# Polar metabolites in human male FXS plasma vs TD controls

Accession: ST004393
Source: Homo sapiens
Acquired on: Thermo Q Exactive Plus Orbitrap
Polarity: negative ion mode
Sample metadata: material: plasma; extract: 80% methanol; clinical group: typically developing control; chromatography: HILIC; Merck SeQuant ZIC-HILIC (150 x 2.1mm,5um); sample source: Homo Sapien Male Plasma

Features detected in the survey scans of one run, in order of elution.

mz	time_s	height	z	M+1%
133.051	440	5.7e5	-	-
137.035	440	3.3e5	-	-
222.773	440	1.5e5	-	-
94.976	440	1.4e5	-	-
257.939	440	1.1e5	-	-
266.090	440	1.0e5	-	-
107.037	440	1.0e5	-	-
151.061	440	1.0e5	-	-
153.030	440	9.7e4	-	-
268.929	440	9.6e4	-	-
266.724	440	8.3e4	-	-
165.066	440	8.1e4	-	-
306.678	440	7.6e5	1	7
302.683	440	6.6e5	1	2
256.735	440	6.3e5	-	-
310.675	440	9.0e4	-	-
294.991	441	6.7e5	1	10
332.860	441	3.8e5	-	-
219.778	441	2.5e5	-	-
224.979	441	2.4e5	-	-
300.685	441	2.3e5	-	-
270.927	441	8.7e4	-	-
178.814	441	8.5e4	-	-
167.836	443	1.8e5	-	-
166.952	443	1.6e5	-	-
143.070	443	1.1e5	-	-
103.998	443	9.2e4	-	-
175.827	444	6.2e5	-	-
167.027	444	4.1e5	-	-
296.988	444	3.8e5	1	21
178.822	444	3.2e5	-	-
136.891	444	2.1e5	-	-
163.024	444	1.6e5	-	-
97.180	444	8.1e4	-	-
328.169	444	1.3e5	-	-
299.125	444	8.8e4	1	12
167.014	445	5.2e5	-	-
262.996	445	5.1e5	-	-
167.028	445	4.7e5	-	-
160.062	445	3.9e5	-	-
177.077	445	3.6e5	-	-
164.835	445	3.3e5	-	-
119.024	445	3.3e5	-	-
239.003	445	2.0e5	-	-
200.094	445	2.0e5	-	-
167.034	445	2.0e5	-	-
146.054	445	1.8e5	-	-
132.019	445	1.8e5	-	-
161.082	445	1.7e5	-	-
97.039	445	1.6e5	-	-
176.057	445	1.5e5	-	-
167.090	445	1.5e5	-	-
177.040	445	1.5e5	-	-
111.055	445	1.5e5	-	-
148.062	445	1.4e5	-	-
108.055	445	1.4e5	-	-
199.061	445	1.3e5	-	-
162.030	445	1.3e5	-	-
232.084	445	1.3e5	-	-
226.073	445	1.3e5	-	-
180.826	445	1.2e5	-	-
156.056	445	1.2e5	-	-
96.055	445	1.1e5	-	-
219.087	445	1.1e5	-	-
167.057	445	1.1e5	-	-
178.826	445	1.0e5	-	-
222.078	445	8.3e4	-	-
177.825	445	7.8e4	-	-
277.042	445	7.2e4	-	-
254.105	445	7.1e4	-	-
260.998	447	5.3e5	-	-
182.824	447	2.1e5	-	-
168.843	447	1.5e5	-	-
184.822	447	1.4e5	-	-
130.956	447	1.3e5	-	-
271.025	447	7.2e4	-	-
189.087	448	5.6e5	-	-
138.874	448	4.3e5	-	-
136.876	448	3.8e5	-	-
212.928	448	2.5e5	-	-
170.841	448	2.2e5	-	-
157.036	448	1.9e5	-	-
140.871	448	1.6e5	-	-
171.077	448	1.5e5	-	-
255.060	448	1.4e5	-	-
170.826	448	1.4e5	-	-
182.031	448	8.9e4	-	-
164.071	448	8.7e4	-	-
293.891	448	8.2e4	-	-
154.050	448	8.0e4	-	-
268.801	448	7.8e4	-	-
303.070	448	7.6e4	-	-
336.899	449	5.8e5	1	26
285.062	449	2.5e5	-	-
248.054	449	1.8e5	-	-
276.932	450	7.6e5	-	-
245.043	450	3.4e5	-	-
197.022	450	2.1e5	-	-
219.052	450	2.1e5	-	-
196.064	450	2.1e5	-	-
145.061	450	1.9e5	-	-
159.844	450	1.9e5	-	-
335.902	450	1.9e5	-	-
260.918	450	1.5e5	-	-
156.042	450	1.1e5	-	-
262.784	450	8.3e4	-	-
278.929	450	8.1e4	-	-
287.912	450	5.6e5	1	10
268.902	450	2.2e5	-	-
290.906	450	1.2e5	-	-
233.924	451	6.8e5	1	15
302.066	451	6.0e5	-	-
363.023	451	5.1e5	1	14
310.902	451	4.9e5	1	21
234.921	451	4.8e5	-	-
246.057	451	4.7e5	1	14
146.866	451	4.5e5	-	-
364.889	451	4.4e5	1	22
144.869	451	4.3e5	-	-
292.892	451	3.8e5	-	-
198.954	451	3.7e5	-	-
329.923	451	3.0e5	-	-
257.925	451	2.9e5	-	-
346.891	451	2.8e5	1	18
311.912	451	2.8e5	-	-
370.869	451	2.1e5	1	24
275.935	451	2.1e5	-	-
259.921	451	2.1e5	1	23
161.841	451	1.9e5	-	-
148.863	451	1.8e5	-	-
134.882	451	1.6e5	-	-
78.958	451	1.5e5	-	-
277.931	451	1.4e5	1	10
270.899	451	1.3e5	-	-
379.083	451	1.2e5	1	15
396.865	451	1.2e5	1	30
150.886	451	1.1e5	-	-
252.942	451	9.4e4	-	-
441.000	451	9.2e4	1	18
279.039	451	8.4e4	-	-
346.879	451	8.4e4	1	28
221.049	451	8.2e4	-	-
249.024	451	7.3e4	-	-
224.040	451	7.1e4	-	-
442.867	451	6.9e4	1	18
284.049	451	7.0e5	-	-
377.086	451	3.5e5	-	-
362.027	451	1.3e5	-	-
267.035	451	1.2e5	-	-
510.877	451	1.0e5	1	24
315.905	451	7.5e4	-	-
98.966	453	7.4e5	-	-
163.839	453	5.1e5	-	-
162.842	453	4.8e5	-	-
165.837	453	4.8e5	-	-
164.839	453	3.9e5	-	-
304.063	453	2.1e5	-	-
255.047	453	1.7e5	-	-
207.068	453	1.5e5	-	-
152.883	453	1.2e5	-	-
371.009	453	9.8e4	1	12
130.035	453	9.3e4	-	-
92.024	454	8.2e5	-	-
118.040	454	7.2e5	-	-
175.062	454	5.8e5	-	-
93.008	454	5.8e5	-	-
87.007	454	5.7e5	-	-
124.050	454	5.2e5	-	-
189.077	454	4.7e5	-	-
107.024	454	4.6e5	-	-
129.031	454	3.8e5	-	-
198.078	454	3.7e5	-	-
110.035	454	3.7e5	-	-
146.035	454	3.5e5	-	-
214.073	454	3.4e5	-	-
160.051	454	3.4e5	-	-
216.088	454	3.3e5	-	-
250.093	454	3.3e5	-	-
202.073	454	3.2e5	-	-
191.019	454	3.0e5	-	-
173.082	454	2.9e5	-	-
213.089	454	2.9e5	-	-
116.024	454	2.8e5	-	-
94.003	454	2.8e5	-	-
152.046	454	2.7e5	-	-
164.046	454	2.7e5	-	-
133.040	454	2.6e5	-	-
123.019	454	2.4e5	-	-
138.066	454	2.3e5	-	-
280.104	454	2.2e5	1	8
158.046	454	2.2e5	-	-
150.030	454	2.2e5	-	-
200.093	454	2.0e5	-	-
166.061	454	1.9e5	-	-
158.035	454	1.7e5	-	-
185.082	454	1.7e5	-	-
89.013	454	1.7e5	-	-
138.030	454	1.7e5	-	-
120.019	454	1.7e5	-	-
255.100	454	1.6e5	-	-
140.045	454	1.6e5	-	-
147.030	454	1.6e5	-	-
199.073	454	1.5e5	-	-
212.094	454	1.5e5	-	-
230.068	454	1.4e5	-	-
204.088	454	1.3e5	-	-
162.077	454	1.3e5	-	-
247.040	454	1.2e5	-	-
174.066	454	1.2e5	-	-
165.077	454	1.2e5	-	-
118.003	454	1.2e5	-	-
191.093	454	1.2e5	-	-
84.942	454	1.2e5	-	-
211.073	454	1.1e5	-	-
213.078	454	1.1e5	-	-
187.097	454	1.1e5	-	-
158.071	454	1.1e5	-	-
149.035	454	1.0e5	-	-
176.082	454	9.8e4	-	-
227.069	454	9.7e4	-	-
110.043	454	9.7e4	-	-
251.105	454	9.3e4	-	-
212.057	454	8.4e4	-	-
258.100	454	7.9e4	-	-
239.069	454	7.6e4	-	-
361.091	454	7.6e4	-	-
273.110	454	7.3e4	-	-
295.026	454	6.8e4	-	-
290.088	454	6.2e5	1	13
326.065	454	2.1e5	1	9
134.894	455	6.4e5	-	-
85.028	455	4.8e5	-	-
108.019	455	3.8e5	-	-
105.018	455	2.4e5	-	-
116.034	455	2.0e5	-	-
94.976	455	1.3e5	-	-
151.061	455	1.2e5	-	-
164.082	455	1.0e5	-	-
144.066	455	9.8e4	-	-
275.054	455	9.0e4	-	-
95.012	455	8.5e4	-	-
318.010	455	8.5e4	-	-
134.017	455	7.7e4	-	-
228.064	455	6.7e4	-	-
218.104	455	6.6e4	-	-
319.007	456	2.9e5	1	16
371.137	456	7.4e4	-	-
203.067	457	7.9e5	-	-
132.867	457	6.6e5	-	-
134.864	457	3.6e5	-	-
369.121	457	2.2e5	1	14
136.862	457	2.0e5	-	-
167.836	457	1.7e5	-	-
201.801	457	1.7e5	-	-
260.980	457	1.1e5	-	-
368.125	457	9.7e4	-	-
258.982	457	9.6e4	-	-
199.804	458	7.3e5	-	-
169.833	458	2.3e5	-	-
145.013	458	1.6e5	-	-
119.060	458	9.4e4	-	-
94.991	458	9.0e4	-	-
215.041	460	2.0e5	-	-
156.056	460	1.0e5	-	-
162.030	460	9.6e4	-	-
203.093	460	9.3e4	-	-
126.055	460	8.4e4	-	-
126.019	460	7.7e4	-	-
158.081	460	6.5e4	-	-
87.007	461	7.8e5	-	-
259.816	461	2.2e5	-	-
138.019	461	1.2e5	-	-
74.992	461	1.1e5	-	-
185.111	461	9.5e4	-	-
136.039	461	7.8e4	-	-
200.057	461	6.8e4	-	-
255.822	461	5.7e5	-	-
257.819	461	5.5e5	-	-
275.000	461	1.9e5	-	-
93.033	463	5.9e5	-	-
108.038	463	1.8e5	-	-
297.823	463	9.0e4	-	-
117.055	463	8.8e4	-	-
135.066	463	6.9e4	-	-
257.034	463	1.0e5	-	-
157.086	464	1.0e5	-	-
276.997	464	7.6e4	-	-
94.991	465	1.1e5	-	-
194.939	465	8.3e4	-	-
94.950	465	6.7e4	-	-
141.018	467	3.5e5	-	-
308.099	467	2.6e5	1	15
94.982	467	1.6e5	-	-
123.901	467	1.2e5	-	-
148.014	467	1.0e5	-	-
233.043	467	8.6e4	-	-
370.987	467	8.2e4	1	25
295.102	467	1.2e5	1	8
91.029	468	7.6e5	-	-
239.140	468	2.0e5	-	-
154.067	468	1.6e5	-	-
72.008	468	1.5e5	-	-
154.053	468	1.4e5	-	-
212.020	468	1.4e5	-	-
292.016	468	1.2e5	-	-
302.128	468	1.1e5	-	-
109.028	468	9.5e4	-	-
132.037	468	9.0e4	-	-
103.998	468	7.6e4	-	-
146.024	468	7.4e4	-	-
122.063	470	3.9e5	-	-
176.043	470	3.4e5	-	-
205.072	470	2.4e5	-	-
143.070	470	1.1e5	-	-
133.051	471	7.2e5	-	-
150.066	471	7.1e5	-	-
108.019	471	7.0e5	-	-
123.055	471	6.9e5	-	-
124.050	471	6.7e5	-	-
105.045	471	6.6e5	-	-
175.061	471	6.1e5	-	-
82.040	471	6.1e5	-	-
186.078	471	5.7e5	-	-
331.114	471	5.6e5	1	13
147.067	471	5.5e5	-	-
110.035	471	5.3e5	-	-
172.062	471	4.7e5	-	-
162.066	471	4.7e5	-	-
173.046	471	4.1e5	-	-
144.056	471	3.9e5	-	-
72.992	471	3.7e5	-	-
119.024	471	3.5e5	-	-
177.077	471	3.1e5	-	-
108.055	471	3.0e5	-	-
123.019	471	2.8e5	-	-
150.030	471	2.6e5	-	-
97.039	471	2.6e5	-	-
134.071	471	2.5e5	-	-
184.062	471	2.5e5	-	-
201.077	471	2.5e5	-	-
120.019	471	2.5e5	-	-
164.046	471	2.4e5	-	-
111.055	471	2.4e5	-	-
96.055	471	2.2e5	-	-
183.067	471	2.0e5	-	-
135.055	471	2.0e5	-	-
174.066	471	1.9e5	-	-
328.028	471	1.7e5	-	-
138.030	471	1.6e5	-	-
155.035	471	1.6e5	-	-
165.077	471	1.5e5	-	-
211.073	471	1.5e5	-	-
119.060	471	1.5e5	-	-
199.062	471	1.5e5	-	-
178.061	471	1.4e5	-	-
191.093	471	1.4e5	-	-
167.057	471	1.3e5	-	-
199.073	471	1.3e5	-	-
162.030	471	1.2e5	-	-
180.077	471	1.2e5	-	-
135.019	471	1.2e5	-	-
176.082	471	1.2e5	-	-
190.062	471	1.0e5	-	-
406.005	471	9.9e4	1	33
217.072	471	9.5e4	-	-
153.066	471	8.0e4	-	-
218.068	471	7.9e4	-	-
268.095	471	7.4e4	-	-
227.068	471	6.7e4	-	-
259.095	471	6.6e4	-	-
221.067	471	6.5e4	-	-
376.082	471	9.7e4	-	-
93.045	473	8.4e5	-	-
81.044	473	7.5e5	-	-
119.034	473	7.2e5	-	-
334.126	473	7.0e5	1	16
110.071	473	5.2e5	-	-
155.058	473	4.5e5	-	-
146.035	473	2.6e5	-	-
116.024	473	2.3e5	-	-
96.008	473	1.9e5	-	-
164.082	473	1.9e5	-	-
139.984	473	1.8e5	-	-
139.050	473	1.7e5	-	-
94.976	473	1.6e5	-	-
316.115	473	1.4e5	-	-
153.030	473	1.4e5	-	-
212.094	473	1.3e5	-	-
148.062	473	1.1e5	-	-
138.019	473	8.5e4	-	-
187.097	473	8.5e4	-	-
258.047	473	7.3e4	-	-
218.104	473	6.9e4	-	-
394.092	474	7.4e4	-	-
300.040	474	7.3e4	-	-
262.039	474	6.7e4	-	-
97.028	475	5.0e5	-	-
154.055	475	2.9e5	-	-
208.072	475	6.9e4	-	-
304.017	476	7.3e4	-	-
